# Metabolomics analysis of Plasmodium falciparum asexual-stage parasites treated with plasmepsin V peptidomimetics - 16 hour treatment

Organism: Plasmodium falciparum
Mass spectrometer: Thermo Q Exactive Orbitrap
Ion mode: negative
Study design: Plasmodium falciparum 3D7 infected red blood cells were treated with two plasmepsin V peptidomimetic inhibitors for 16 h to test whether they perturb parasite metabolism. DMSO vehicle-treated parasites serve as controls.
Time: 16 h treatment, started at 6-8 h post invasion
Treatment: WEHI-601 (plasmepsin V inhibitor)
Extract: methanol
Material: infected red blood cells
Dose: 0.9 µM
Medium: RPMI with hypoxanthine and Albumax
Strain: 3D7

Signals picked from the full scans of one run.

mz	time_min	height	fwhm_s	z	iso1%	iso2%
420.877	6.12	7.2e4	5	-	-	-
959.671	6.12	7.0e4	5	-	-	-
580.814	6.12	6.5e4	5	-	-	-
212.075	6.12	6.1e4	5	-	-	-
122.977	6.13	1.2e5	9	-	-	-
294.938	6.13	8.9e4	14	-	-	-
453.850	6.15	2.4e5	121	-	-	-
730.785	6.15	9.0e4	11	-	-	-
548.826	6.17	7.2e4	11	-	-	-
732.095	6.18	2.1e5	5	-	-	-
158.991	6.18	1.5e5	107	-	-	-
758.777	6.18	1.2e5	8	-	-	-
873.380	6.18	1.1e5	9	-	-	-
886.730	6.18	9.9e4	12	-	-	-
825.227	6.18	7.5e4	8	-	-	-
188.906	6.20	1.3e5	15	-	-	-
228.888	6.20	1.0e5	17	-	-	-
508.836	6.20	9.5e4	13	-	-	-
100.979	6.20	7.9e4	6	-	-	-
100.973	6.20	7.7e4	12	-	-	-
1001.334	6.20	7.1e4	7	-	-	-
791.596	6.20	6.1e4	6	-	-	-
749.764	6.22	1.1e5	5	-	-	-
813.737	6.22	9.3e4	20	-	-	-
983.674	6.23	2.0e5	42	-	-	-
188.967	6.23	1.7e5	25	-	-	-
789.406	6.23	1.4e5	11	-	-	-
228.969	6.23	1.2e5	9	-	-	-
122.983	6.23	1.1e5	10	-	-	-
959.670	6.23	8.4e4	10	-	-	-
294.959	6.23	7.7e4	9	-	-	-
661.453	6.23	6.5e4	14	-	-	-
800.773	6.25	1.3e5	8	-	-	-
100.979	6.25	8.1e4	4	-	-	-
695.466	6.25	7.5e4	9	-	-	-
206.930	6.25	6.6e4	7	-	-	-
889.702	6.25	6.2e4	27	-	-	-
294.869	6.26	8.2e4	7	-	-	-
652.814	6.26	7.9e4	5	-	-	-
228.913	6.28	8.9e4	7	-	-	-
878.213	6.28	8.5e4	5	-	-	-
1003.673	6.28	8.2e4	7	-	-	-
188.911	6.30	1.9e5	9	-	-	-
122.951	6.30	1.4e5	8	-	-	-
188.963	6.30	1.2e5	18	-	-	-
866.720	6.30	1.1e5	20	-	-	-
100.974	6.30	1.1e5	11	-	-	-
832.512	6.30	6.1e4	14	-	-	-
325.904	6.31	8.0e4	8	-	-	-
100.996	6.31	7.6e4	6	-	-	-
206.982	6.31	6.2e4	13	-	-	-
705.799	6.33	9.6e4	20	-	-	-
716.790	6.33	9.5e4	17	-	-	-
420.877	6.33	6.7e4	15	-	-	-
91.638	6.34	6.9e4	6	-	-	-
621.817	6.36	1.6e5	32	-	-	-
580.314	6.36	1.2e5	14	-	-	-
702.794	6.36	9.9e4	14	-	-	-
122.977	6.38	9.5e4	40	-	-	-
641.826	6.38	9.4e4	5	-	-	-
239.140	6.38	8.9e4	12	-	-	-
1071.979	6.38	6.0e4	7	-	-	-
188.972	6.39	1.7e5	4	-	-	-
739.262	6.39	1.2e5	14	-	-	-
122.954	6.39	8.9e4	5	-	-	-
281.249	6.39	7.6e4	10	-	-	-
825.228	6.39	6.3e4	8	-	-	-
613.801	6.41	2.0e5	172	1	42	-
719.265	6.41	1.1e5	5	2	92	-
686.281	6.41	9.2e4	12	2	79	-
944.023	6.41	7.0e4	18	-	-	-
724.774	6.41	6.1e4	9	-	-	-
1014.674	6.42	3.3e5	153	-	-	-
368.384	6.42	2.6e5	143	-	-	-
235.171	6.42	6.0e4	8	-	-	-
154.994	6.44	1.0e5	18	-	-	-
560.317	6.44	9.9e4	26	2	71	-
772.749	6.44	6.5e4	14	-	-	-
221.154	6.44	6.5e4	5	-	-	-
767.749	6.44	6.5e4	7	-	-	-
811.761	6.46	7.2e4	8	-	-	-
100.978	6.46	7.0e4	10	-	-	-
1056.653	6.46	7.0e4	9	-	-	-
663.807	6.47	1.4e5	15	-	-	-
707.772	6.47	1.2e5	27	-	-	-
872.664	6.47	5.8e4	8	-	-	-
769.774	6.49	7.6e4	28	-	-	-
228.901	6.49	6.8e4	22	-	-	-
853.754	6.51	5.5e4	15	-	-	-
791.743	6.52	3.4e5	136	-	-	-
895.371	6.52	1.0e5	13	-	-	-
599.833	6.52	6.2e4	16	-	-	-
294.938	6.54	6.6e4	17	-	-	-
992.688	6.54	5.5e4	4	-	-	-
368.885	6.55	1.7e5	35	-	-	-
188.907	6.55	9.2e4	17	-	-	-
772.247	6.55	8.6e4	18	-	-	-
820.781	6.55	7.5e4	4	-	-	-
150.998	6.55	5.6e4	8	-	-	-
760.755	6.59	1.5e5	20	-	-	-
228.969	6.59	8.8e4	21	-	-	-
188.917	6.59	8.0e4	27	-	-	-
228.888	6.59	7.2e4	12	-	-	-
887.694	6.59	6.3e4	5	-	-	-
228.895	6.60	7.5e4	7	-	-	-
1089.640	6.60	7.1e4	13	-	-	-
122.985	6.60	7.0e4	8	-	-	-
122.953	6.60	6.3e4	10	-	-	-
825.731	6.62	2.1e5	136	-	-	-
610.825	6.62	1.1e5	37	-	-	-
188.972	6.62	1.1e5	11	-	-	-
780.761	6.62	1.0e5	40	-	-	-
188.912	6.62	9.2e4	13	-	-	-
228.976	6.62	7.1e4	9	-	-	-
1056.655	6.62	6.7e4	18	-	-	-
630.834	6.62	6.5e4	7	-	-	-
696.778	6.64	2.3e5	24	-	-	-
1116.640	6.65	7.0e4	5	-	-	-
633.798	6.65	5.9e4	19	-	-	-
984.176	6.65	5.5e4	29	-	-	-
526.832	6.67	2.9e5	148	-	-	-
950.691	6.67	1.4e5	26	-	-	-
162.903	6.67	7.8e4	10	-	-	-
100.979	6.67	7.3e4	9	-	-	-
537.833	6.68	1.4e5	40	-	-	-
129.017	6.68	1.2e5	12	-	-	-
833.745	6.68	1.1e5	8	-	-	-
548.827	6.68	5.9e4	17	-	-	-
877.707	6.70	2.8e5	122	-	-	-
654.789	6.70	2.6e5	53	-	-	-
683.776	6.70	6.4e4	7	-	-	-
749.764	6.72	1.6e5	10	-	-	-
1001.335	6.72	8.5e4	8	-	-	-
248.080	6.72	8.4e4	14	-	-	-
878.212	6.72	7.1e4	22	-	-	-
122.958	6.72	7.0e4	14	-	-	-
524.870	6.72	5.9e4	17	-	-	-
844.573	6.72	5.7e4	6	-	-	-
908.709	6.73	3.0e5	125	-	-	-
789.406	6.73	1.7e5	9	-	-	-
738.510	6.73	8.7e4	36	-	-	-
91.639	6.73	8.3e4	48	-	-	-
273.925	6.73	6.0e4	15	-	-	-
695.466	6.73	5.8e4	10	-	-	-
813.735	6.75	1.2e5	13	-	-	-
226.165	6.75	8.0e4	15	-	-	-
928.718	6.75	6.2e4	8	-	-	-
776.559	6.75	5.4e4	9	-	-	-
873.383	6.77	1.3e5	8	-	-	-
845.231	6.77	9.0e4	22	-	-	-
641.826	6.77	8.4e4	4	-	-	-
844.728	6.78	2.7e5	121	-	-	-
652.790	6.78	8.1e4	14	-	-	-
748.531	6.78	6.9e4	8	-	-	-
705.799	6.81	1.2e5	17	-	-	-
185.112	6.81	6.5e4	6	-	-	-
486.854	6.81	5.9e4	8	-	-	-
674.798	6.83	1.5e5	6	-	-	-
764.571	6.83	1.3e5	54	-	-	-
792.246	6.83	6.7e4	8	2	94	-
228.913	6.83	6.5e4	10	-	-	-
557.842	6.85	8.6e4	16	-	-	-
1142.619	6.86	8.2e4	9	-	-	-
931.696	6.88	1.4e5	42	-	-	-
122.982	6.88	6.8e4	13	-	-	-
1116.640	6.88	6.5e4	12	-	-	-
939.707	6.88	6.1e4	8	-	-	-
228.901	6.88	6.0e4	17	-	-	-
188.968	6.90	8.6e4	16	-	-	-
898.210	6.90	6.9e4	6	-	-	-
724.774	6.91	8.2e4	6	-	-	-
992.693	6.91	6.7e4	19	-	-	-
811.764	6.91	6.7e4	23	-	-	-
100.978	6.91	6.3e4	6	-	-	-
673.483	6.93	9.2e4	28	-	-	-
822.754	6.93	8.7e4	12	-	-	-
228.888	6.93	7.0e4	14	-	-	-
119.050	6.93	6.9e4	7	-	-	-
739.512	6.93	5.7e4	6	-	-	-
235.170	6.95	7.0e4	5	-	-	-
389.877	6.96	3.1e5	174	-	-	-
747.790	6.96	8.5e4	9	-	-	-
325.904	6.96	6.9e4	15	-	-	-
746.756	6.96	6.9e4	15	-	-	-
178.096	6.96	5.6e4	8	-	-	-
738.114	6.96	5.6e4	19	-	-	-
767.416	6.98	1.5e5	12	-	-	-
886.728	6.98	1.1e5	9	-	-	-
758.778	6.98	1.0e5	9	-	-	-
560.817	6.98	6.6e4	10	-	-	-
789.784	6.98	6.6e4	9	-	-	-
970.689	6.99	1.3e5	65	-	-	-
614.802	6.99	1.1e5	12	-	-	-
666.282	6.99	1.0e5	17	2	68	-
739.762	6.99	7.4e4	6	-	-	-
85.027	7.01	1.1e5	44	-	-	-
188.906	7.01	9.5e4	14	-	-	-
228.970	7.01	7.8e4	14	-	-	-
100.979	7.01	6.5e4	5	-	-	-
420.878	7.03	1.1e5	8	-	-	-
